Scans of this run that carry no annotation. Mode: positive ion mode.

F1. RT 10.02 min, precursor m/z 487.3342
(375.2081 100); (319.1467 32); (376.2124 29); (431.2747 18); (263.0830 16); (320.1456 11); (487.3372 10); (381.2999 7); (432.2875 6); (264.0881 5); (377.2074 4); (147.1170 4); (353.2733 3); (485.3469 3)

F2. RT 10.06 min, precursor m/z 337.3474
(184.0743 100); (236.2376 49); (125.0003 31); (264.2661 15); (337.3489 13); (237.2418 9); (95.0871 9); (109.1033 8); (86.0978 7); (185.0758 7); (81.0721 5); (82.0660 5); (85.1019 4); (97.1022 4); (98.9865 4); (107.0878 3); (137.1327 3); (265.2785 3); (71.0884 3); (184.0379 3); (298.3079 3); (100.0789 2)

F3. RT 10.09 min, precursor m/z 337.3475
(184.0747 100); (236.2378 57); (264.2703 20); (125.0012 20); (337.3460 18); (95.0870 14); (86.0988 11); (81.0719 9); (237.2420 8); (184.0393 7); (109.1042 6); (256.2676 5); (111.1181 5); (83.0895 5); (85.1034 4); (82.0723 4); (69.0751 4); (97.1009 4)

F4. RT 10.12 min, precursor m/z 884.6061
(884.6076 100); (264.2671 2); (546.5284 2); (265.2765 1); (882.3958 1); (282.2847 1); (184.0715 1); (264.2282 1); (547.5248 1); (473.0992 1); (882.6092 1)

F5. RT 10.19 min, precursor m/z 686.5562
(250.2531 100); (251.2561 20); (184.0732 18); (268.2631 13); (506.4925 12); (238.2530 10); (264.2684 8); (668.5452 8); (507.4957 7); (488.4832 6); (669.5480 4); (269.2671 4); (236.2373 3); (476.4794 3); (252.2643 3); (489.4875 2); (490.5000 2); (256.2636 2); (545.4531 2); (265.2715 2); (239.2549 2); (508.4973 1)

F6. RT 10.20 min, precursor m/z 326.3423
(326.3421 100); (184.0743 35); (236.2366 17); (233.8965 10); (125.0005 6); (86.0987 5); (243.8847 5); (228.8941 4)

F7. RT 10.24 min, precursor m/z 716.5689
(264.2691 100); (572.4764 96); (184.0747 64); (518.4927 37); (573.4804 25); (265.2748 21); (519.5004 20); (252.2693 20); (571.4719 16); (536.5043 15); (698.5599 14); (282.2821 14); (274.0906 13); (385.2758 11); (250.2527 10); (203.1824 10); (359.2603 10); (506.4886 10); (537.5117 9); (286.2446 9); (195.0872 8); (574.4893 8)

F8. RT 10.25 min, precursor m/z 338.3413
(184.0732 100); (236.2362 47); (338.3426 18); (124.9997 18); (264.2700 16); (237.2432 10); (86.0996 9); (100.0765 7); (185.0786 6); (114.0937 5); (98.9853 5); (83.0850 5); (109.1026 5)

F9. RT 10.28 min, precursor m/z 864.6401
(522.5250 100); (540.5353 87); (523.5280 36); (541.5391 35); (284.2949 20); (256.2638 11); (302.3055 11); (524.5311 8); (266.2857 7); (542.5408 6); (504.5142 5); (285.2986 5); (274.2737 2); (303.3097 2); (505.5190 2); (257.2669 1); (267.2891 1); (543.5413 1)

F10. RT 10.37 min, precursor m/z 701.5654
(264.2689 100); (184.0739 32); (520.5085 22); (265.2721 20); (282.2797 13); (682.5613 11); (252.2690 10); (521.5126 8); (502.4985 7); (683.5659 4); (503.5014 3); (283.2831 3); (504.5143 3); (559.4716 3); (490.4991 3); (256.2634 2); (253.2721 2); (266.2777 2); (185.0782 2); (522.5172 2); (684.5672 1)

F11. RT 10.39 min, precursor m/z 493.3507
(493.3489 100); (383.3165 30); (271.1913 20); (327.2522 13); (127.1111 12); (299.2202 11); (384.3187 11); (405.3010 10); (293.1737 9); (349.2364 7); (328.2579 6); (321.2025 6); (155.1461 5); (183.1730 4); (406.3047 4); (355.2910 3); (272.1944 3); (265.1439 3); (385.3184 3); (243.1591 3)

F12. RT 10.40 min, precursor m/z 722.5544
(722.5541 100); (184.0732 20); (585.4907 12); (586.4941 4); (540.4817 2); (493.3467 2); (264.2653 2); (385.2739 1); (146.9833 1); (251.2370 1); (149.1338 1); (720.0051 1); (720.5173 1); (583.4688 1); (719.4837 1); (335.2551 1); (559.4728 1)

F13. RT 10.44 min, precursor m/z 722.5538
(722.5543 100); (184.0737 5); (585.4870 2); (719.4985 1); (586.4901 1); (719.9918 1)

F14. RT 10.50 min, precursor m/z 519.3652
(519.3657 100); (409.3265 11); (264.2710 9); (155.1436 6); (215.1245 6); (184.0767 6); (437.3580 6); (237.1101 5); (432.3221 5); (431.3094 5); (410.3371 5); (265.2752 4)

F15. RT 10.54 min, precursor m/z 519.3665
(519.3649 100); (409.3333 28); (215.1272 23); (431.3121 12); (237.1104 12); (410.3322 9); (517.3735 6); (216.1334 5); (135.1173 4); (265.2540 3); (190.9038 3)

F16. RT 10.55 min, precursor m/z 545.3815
(545.3819 100); (243.1603 20); (435.3485 16); (457.3274 11); (407.3152 7); (436.3517 7); (99.0819 5); (244.1592 5); (265.1405 5); (263.2388 4); (430.3006 4); (408.3196 3); (429.2922 3); (494.0062 3); (458.3423 3); (95.0860 2); (437.3517 2); (297.2093 2); (71.0512 2)

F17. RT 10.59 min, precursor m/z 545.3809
(545.3794 100); (243.1561 17); (435.3481 15); (407.3152 12); (265.1399 10); (494.0045 8); (429.3001 8); (408.3256 7); (436.3500 7); (457.3286 7); (99.0827 6)

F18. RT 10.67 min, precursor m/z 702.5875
(522.5246 100); (184.0739 87); (523.5292 40); (540.5366 36); (284.2955 30); (256.2646 16); (541.5393 12); (266.2853 12); (302.3065 12); (524.5327 9); (504.5160 7); (185.0777 5); (285.2991 5); (200.2026 4); (559.4720 4); (505.5146 3); (303.3065 3); (257.2680 3); (182.1911 3); (264.2677 2); (218.2145 2); (365.1061 2)

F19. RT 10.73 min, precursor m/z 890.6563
(548.5393 100); (264.2692 91); (549.5424 36); (236.2385 33); (530.5319 25); (265.2739 24); (872.6448 18); (282.2800 14); (531.5385 12); (237.2460 11); (252.2683 9); (873.6393 9); (550.5483 7); (518.5256 7); (532.5483 6); (254.2433 5); (710.5836 4); (519.5269 4); (224.2384 4); (874.6504 3)

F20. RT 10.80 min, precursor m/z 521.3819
(521.3807 100); (383.3139 21); (271.1922 13); (411.3443 8); (299.2242 8); (248.2376 6); (405.3003 6); (384.3216 5); (293.1730 5); (327.2514 4); (406.3026 4); (155.1446 4); (433.3303 3); (321.2045 3); (99.0852 3); (127.1139 2); (272.1939 2); (412.3478 2); (355.2893 2); (211.2035 2); (377.2663 2); (322.2191 2)

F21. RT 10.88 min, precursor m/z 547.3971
(547.3967 100); (437.3636 15); (243.1588 12); (438.3654 8); (409.3324 8); (459.3472 7); (299.2237 5); (271.1891 4); (353.2704 4); (410.3399 4); (244.1633 4); (265.1448 4); (494.0030 3); (272.1960 3); (431.3075 3); (460.3475 3); (300.2239 2); (439.3740 2); (381.2991 2); (321.2057 2); (403.2803 2); (155.1428 2)

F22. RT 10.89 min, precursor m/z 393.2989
(144.1387 100); (393.2966 12); (284.2957 7); (88.0756 5); (102.0935 4); (145.1440 4); (340.3574 4); (270.3147 4); (149.0198 3); (186.1861 3); (391.2007 2)

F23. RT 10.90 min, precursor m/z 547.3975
(547.3967 100); (243.1599 19); (437.3645 16); (409.3315 10); (265.1410 9); (459.3441 7); (438.3679 6); (431.3131 4); (244.1629 3); (410.3344 3); (99.0827 3); (135.1170 3); (265.2521 2); (297.2121 2); (460.3504 2); (266.1424 1); (432.3115 1); (305.2400 1); (355.2897 1); (493.9999 1); (298.2133 1); (439.3680 1)

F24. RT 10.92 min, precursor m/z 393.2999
(144.1397 100); (393.3001 69); (149.0241 39)

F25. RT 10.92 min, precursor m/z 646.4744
(646.4728 100); (319.2251 37); (327.2547 22); (557.4149 20); (643.4529 15); (291.1971 11); (445.2966 10); (559.4273 9); (507.3995 9); (447.3199 8); (560.4340 8); (535.4341 7); (124.0870 7); (109.1042 7); (509.4566 7); (320.2238 7); (353.2665 7); (321.2332 6); (591.3568 6); (355.2855 6); (161.0663 6); (529.3768 6)

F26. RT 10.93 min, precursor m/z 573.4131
(573.4133 100); (271.1923 13); (272.1922 10); (485.3582 8); (293.1646 8); (463.3779 7); (457.3262 6); (407.3174 5); (490.0101 5); (464.3857 5); (263.2346 5); (127.1145 4); (229.1799 3); (465.3836 3); (429.3092 3); (507.4116 3); (571.3921 3); (408.3117 2); (109.1016 2); (265.2510 2); (508.4045 2)

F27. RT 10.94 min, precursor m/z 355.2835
(355.2816 100); (336.3594 38); (284.2953 36); (88.0785 18); (116.1076 17); (337.3649 16); (285.2969 13)

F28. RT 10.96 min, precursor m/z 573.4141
(573.4123 100); (271.1912 13); (463.3768 10); (293.1720 9); (407.3168 6); (485.3638 4); (127.1109 4); (435.3471 4); (464.3828 3); (429.2961 3); (123.1184 3); (272.1933 2); (436.3515 2); (465.3905 2); (303.2245 2); (263.2328 2); (486.3611 2); (457.3312 2); (571.6169 2); (200.2385 2); (135.1194 2); (297.2079 2)

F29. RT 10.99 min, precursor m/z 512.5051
(256.2636 100); (494.4932 78); (238.2528 42); (495.5000 29); (257.2661 25); (239.2583 9); (274.2731 9); (476.4791 8); (284.2951 6); (226.2543 6); (510.5656 5); (496.5020 4); (109.1017 4); (95.0860 4); (477.4871 3); (172.1139 3); (227.2591 3); (266.2853 3); (492.5527 2); (228.2301 2); (212.2404 2); (512.5049 2)

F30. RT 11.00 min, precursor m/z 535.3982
(535.3968 100); (533.4143 27); (282.2796 22); (271.1906 11); (365.1083 11); (381.8022 11); (425.3619 8); (313.2433 8); (264.2677 8); (426.7963 7); (336.8051 6); (398.3360 5); (411.3468 5); (369.2993 5); (299.3117 5)

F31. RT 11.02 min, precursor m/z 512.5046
(256.2644 100); (494.4914 71); (495.4968 41); (238.2540 38); (257.2683 25); (510.5607 17); (109.1019 10); (229.1776 10); (313.2752 8); (284.2956 7); (476.4814 7); (274.2737 6); (172.1154 6); (239.2599 6); (226.2532 5); (496.5005 5); (228.2323 4); (492.5203 4); (512.4980 4); (477.4923 4); (81.0714 4); (473.1064 4)

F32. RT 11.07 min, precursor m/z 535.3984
(535.3961 100); (271.1895 15); (447.3471 13); (425.3631 10); (369.3016 8); (282.2828 7); (381.8002 6); (383.3154 5); (257.1742 5); (391.2804 4); (365.0974 4); (293.1733 4); (533.3752 4); (426.7973 4); (127.1128 4); (426.3643 4); (397.3350 3); (299.3069 3); (258.1806 3); (281.2957 3); (225.2206 3); (285.2059 3)

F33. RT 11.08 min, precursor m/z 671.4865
(671.4874 100); (317.2096 15); (184.0739 14); (583.4357 9); (355.2854 8); (443.2809 7); (337.2746 6); (303.2351 5); (584.4424 4); (356.2885 4); (445.3008 3); (319.2232 3); (338.2763 3); (545.4518 3); (291.1935 2); (585.4494 2); (561.4563 2); (406.3058 2); (339.2927 2); (318.2156 2); (669.4588 2); (289.1791 2)

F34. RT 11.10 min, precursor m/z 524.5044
(250.2535 100); (251.2570 20); (268.2644 17); (522.5961 14); (238.2545 11); (264.2670 10); (236.2364 7); (269.2698 3); (239.2530 3); (506.4911 3); (265.2698 2); (507.4891 2); (184.0728 2); (521.4191 2)

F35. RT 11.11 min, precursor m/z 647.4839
(647.4856 100); (645.4709 21); (321.2412 9); (293.2101 9); (327.2527 8); (263.1619 6); (559.4357 6); (355.2840 6); (447.3071 5); (531.3984 4); (448.3121 3); (493.4226 3); (521.4570 2); (389.2307 2); (183.1714 2); (533.4116 2); (323.2533 2); (419.2777 2); (339.2907 2); (560.4368 2); (449.3246 2); (509.4539 2)

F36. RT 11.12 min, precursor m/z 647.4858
(647.4850 100); (321.2402 14); (645.4700 10); (559.4342 9); (327.2545 8); (293.2091 7); (447.3088 7); (355.2839 4); (531.4053 4); (560.4387 3); (263.1633 3); (322.2420 2); (448.3141 2); (183.1750 2); (561.4413 2); (294.2128 2); (328.2589 2); (532.4086 2); (419.2736 2); (537.4526 2); (521.4569 1); (475.3488 1)

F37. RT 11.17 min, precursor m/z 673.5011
(673.5003 100); (671.4865 38); (184.0746 17); (337.2754 10); (321.2379 7); (585.4468 6); (289.1797 6); (447.3104 5); (293.2080 4); (319.2230 4); (557.4210 3); (273.1897 3); (353.2668 3); (586.4573 3); (338.2769 3); (355.2851 3); (583.4266 3); (409.3342 3); (251.2388 2); (322.2409 2); (417.2661 2); (587.4663 2)

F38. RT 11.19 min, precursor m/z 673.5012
(673.5017 100); (671.4844 24); (184.0750 12); (337.2736 9); (381.2999 8); (319.2256 7); (585.4498 5); (293.2096 5); (355.2853 5); (321.2414 5); (275.1999 4); (547.4796 4); (587.4616 3); (263.1595 2); (383.3180 2); (273.1886 2); (409.3313 2); (563.4709 2); (391.2418 2); (586.4522 2); (338.2799 2); (353.2702 2)

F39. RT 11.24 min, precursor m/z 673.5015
(673.5012 100); (671.4835 12); (184.0738 10); (319.2233 8); (355.2847 5); (585.4493 4); (337.2735 4); (409.3331 4); (381.3026 3); (293.2068 3); (586.4474 3); (587.4602 3); (353.2649 2); (445.2946 2); (356.2912 2); (265.1799 2); (321.2400 2); (354.2715 2); (547.4685 2); (338.2762 2); (447.3142 2); (535.4747 2)

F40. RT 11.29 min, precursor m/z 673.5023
(673.5017 100); (319.2259 15); (184.0741 11); (337.2742 8); (585.4498 7); (355.2870 7); (445.2922 4); (391.2467 4); (586.4509 4); (356.2859 4); (265.1785 3); (353.2713 3); (407.3185 3); (381.3015 2); (557.4149 2); (671.5137 2); (447.3117 2); (321.2431 2); (563.4682 2); (588.4809 2); (439.3883 2); (409.3274 2)

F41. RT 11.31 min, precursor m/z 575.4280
(575.4276 100); (271.1900 13); (465.3937 12); (293.1734 8); (437.3639 5); (409.3314 5); (487.3773 5); (466.3980 5); (127.1138 3); (272.1953 3); (410.3372 2); (431.3109 2); (459.3445 2); (265.2509 2); (438.3690 2); (383.3131 2); (572.0321 2); (294.1758 2); (467.3946 2); (381.3014 2); (488.3783 1); (325.2356 1)

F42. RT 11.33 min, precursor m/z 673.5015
(673.5026 100); (319.2258 16); (585.4493 8); (355.2838 7); (184.0733 7); (445.2921 6); (586.4521 4); (320.2272 3); (337.2745 2); (446.2971 2); (356.2907 2); (563.4647 2); (587.4623 2); (417.2609 2); (383.3167 2); (321.2289 2); (409.3313 2); (118.0873 1); (137.1324 1); (547.4721 1); (265.1739 1); (407.3157 1)

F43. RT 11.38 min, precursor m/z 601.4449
(601.4433 100); (299.2225 10); (491.4092 9); (407.3181 7); (321.2027 7); (513.3939 6); (492.4121 4); (155.1429 3); (300.2259 3); (429.3001 2); (514.3950 2); (383.3161 2); (297.2050 2); (135.1191 2); (322.2102 2); (465.3971 2); (408.3136 2); (123.1190 1); (463.3745 1); (409.3280 1); (115.9662 1); (430.2946 1)

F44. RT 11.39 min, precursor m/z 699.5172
(699.5156 100); (184.0743 17); (697.4961 14); (319.2247 11); (293.2114 9); (611.4672 8); (381.3009 5); (383.3112 5); (291.1947 5); (612.4717 4); (419.2706 4); (109.1030 4); (613.4813 4); (321.2422 4); (445.3002 4); (320.2353 3); (446.2981 3); (573.4835 3); (583.4359 3); (407.3163 3)

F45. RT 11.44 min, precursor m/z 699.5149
(699.5180 100); (291.1928 9); (409.3305 6); (319.2218 6); (317.2128 6); (184.0731 6); (383.3178 5); (293.2102 4); (535.4321 4); (417.2631 4); (611.4688 3); (471.3101 3); (583.4398 3); (410.3366 3); (419.2753 2); (613.4801 2); (407.3207 2); (697.5016 2); (628.4638 2); (405.2968 2); (381.2975 2); (318.2149 2)

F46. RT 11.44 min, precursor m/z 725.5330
(725.5333 100); (319.2281 18); (561.4478 11); (637.4769 9); (445.2935 8); (184.0749 8); (407.3198 8); (321.2357 7); (723.5117 7); (447.3090 4); (722.4982 3); (446.2994 3); (722.5624 3); (639.4804 3); (496.8335 3); (408.3233 3); (409.3259 3); (406.2884 2); (562.4536 2)

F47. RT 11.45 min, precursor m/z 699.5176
(699.5172 100); (291.1960 11); (317.2090 9); (184.0740 6); (293.2097 5); (409.3345 5); (383.3150 4); (417.2608 4); (611.4702 4); (561.4506 4); (419.2765 3); (407.3184 3); (319.2222 3); (583.4318 3); (471.3107 2); (292.1988 2); (613.4748 2); (697.5033 2); (331.2599 2); (381.2986 2); (584.4404 2); (612.4644 1)

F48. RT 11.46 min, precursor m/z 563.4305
(563.4288 100); (561.4482 50); (262.2546 17); (453.3953 9); (369.2999 9); (321.2046 8); (447.3362 7); (561.3959 7); (115.9656 6); (299.2220 6); (560.5027 6); (264.2679 5); (397.3367 5); (250.2546 5); (425.3660 4); (155.1423 4); (282.2742 4); (419.3145 3); (257.2087 3); (561.3190 3)

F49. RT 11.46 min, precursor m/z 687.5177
(687.5163 100); (599.4612 9); (319.2263 9); (685.5098 8); (547.4714 6); (279.1953 6); (627.4644 6); (685.4349 5); (628.4510 5); (369.3031 5); (293.2107 4); (561.4464 4); (335.2681 4); (405.2691 4); (600.4646 4); (409.3371 4); (601.4839 4); (548.4706 3); (287.2053 3); (602.4545 3); (184.0797 3); (307.2230 3)

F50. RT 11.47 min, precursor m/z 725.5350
(725.5326 100); (561.4473 15); (319.2296 9); (407.3178 8); (723.5341 7); (184.0719 6); (637.4782 6); (320.2272 5); (722.5593 5); (409.3378 5); (317.2077 5); (408.3207 5); (639.4996 5); (447.3008 5); (563.4278 5); (445.2981 4); (321.2404 4); (435.3446 4); (430.3001 3); (446.2995 3); (429.2943 3)

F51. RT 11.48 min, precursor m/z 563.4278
(563.4280 100); (264.2692 15); (561.4521 12); (425.3657 12); (299.2228 10); (397.3336 8); (282.2792 6); (271.1892 5); (321.2026 5); (453.3976 4); (313.2368 4); (561.3962 4); (300.2227 3); (560.5121 3); (369.2972 3); (475.3743 3); (426.3750 3); (439.3809 3); (447.3509 3); (293.1746 3); (115.9633 3); (454.3979 3)

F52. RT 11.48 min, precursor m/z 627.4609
(627.4582 100); (624.0341 25); (327.2525 16); (517.4281 14); (561.4517 12); (349.2338 8); (405.2963 8); (539.4039 6); (183.1752 5); (625.0393 5); (328.2582 5); (427.2829 4); (518.4306 4); (542.0129 2); (406.3012 2); (407.3028 2); (560.0201 2); (625.3428 2); (271.3405 2); (622.0450 2); (519.4350 2)

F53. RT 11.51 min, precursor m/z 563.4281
(563.4305 100); (264.2698 16); (209.1170 11); (285.2061 10); (561.4503 9); (425.3626 8); (115.9672 8); (299.2240 7); (237.1139 6); (282.2791 6); (453.3878 6); (426.3642 6); (252.2705 5); (561.4105 5); (95.0857 5); (133.9746 5); (293.1701 4); (560.5180 4); (355.2874 4); (265.2738 4); (271.1898 4)

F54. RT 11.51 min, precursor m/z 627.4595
(627.4597 100); (624.0325 60); (561.4548 15); (349.2339 11); (327.2524 10); (625.0377 9); (517.4265 9); (405.3046 9); (563.4302 8); (539.4052 8); (355.2874 6); (542.0108 6); (427.2893 5); (328.2499 5); (521.4626 5); (623.0299 4); (285.2429 4); (564.4288 4)

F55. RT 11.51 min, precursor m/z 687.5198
(687.5168 100); (319.2243 11); (599.4628 10); (621.4744 9); (369.2995 5); (445.2940 4); (685.4239 4); (600.4701 3); (548.4835 3); (622.4714 3); (335.2606 3); (547.4706 3); (601.4844 2); (627.4689 2); (409.3325 2); (355.2823 2); (279.1909 2); (321.2352 2); (184.0760 2); (628.4668 2); (517.4251 2); (320.2298 2)

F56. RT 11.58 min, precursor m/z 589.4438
(589.4448 100); (479.4112 12); (587.4611 11); (299.2217 8); (587.5435 8); (285.2113 6); (558.0184 5); (155.1446 5); (501.3973 5); (307.1880 5); (321.2006 4); (502.3886 4); (409.3365 4); (481.4266 3); (271.1917 3); (115.9671 3); (587.4205 3); (285.2443 3)

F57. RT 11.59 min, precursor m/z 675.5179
(675.5171 100); (321.2402 13); (587.4654 8); (447.3082 8); (293.2089 6); (673.5013 5); (355.2850 4); (588.4692 4); (383.3166 3); (322.2419 3); (559.4351 3); (448.3121 2); (425.3274 1); (211.2081 1); (449.3221 1); (565.4855 1); (184.0744 1); (589.4739 1); (419.2748 1); (295.2236 1); (356.2913 1); (560.4363 1)

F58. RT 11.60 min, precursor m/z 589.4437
(589.4463 100); (587.4662 16); (479.4074 11); (115.9645 9); (558.0245 8); (587.5527 8); (117.9578 6); (395.3160 5); (321.2053 5); (586.0690 5)

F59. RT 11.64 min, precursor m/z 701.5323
(701.5322 100); (699.5187 10); (293.2089 6); (613.4790 5); (419.2796 5); (321.2425 4); (409.3326 4); (319.2215 3); (447.3075 3); (614.4833 2); (381.2982 2); (184.0741 2); (585.4521 2); (410.3365 2); (591.5010 1); (411.3412 1); (397.2939 1); (448.3229 1); (317.2140 1); (529.3867 1); (420.2749 1); (383.3195 1)

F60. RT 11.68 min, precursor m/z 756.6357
(236.2381 100); (576.5726 21); (237.2410 19); (738.6229 14); (254.2487 13); (577.5771 11); (264.2692 10); (224.2369 9); (558.5609 7); (739.6276 7); (559.5660 4); (546.5560 4); (101.0717 4); (560.5754 3); (255.2514 3); (340.3601 3); (238.2460 2); (740.6329 2); (282.2830 2); (547.5761 2); (225.2435 1); (250.2559 1)

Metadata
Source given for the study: food metagenome
MS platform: maXis
Sample: material: Cream_heavy_fluid; method: C18 RP-UHPLC, positive mode, maXis Impact; extract: ethanol
Title: GFOP - Food - Plate8 normalLQ
Keywords: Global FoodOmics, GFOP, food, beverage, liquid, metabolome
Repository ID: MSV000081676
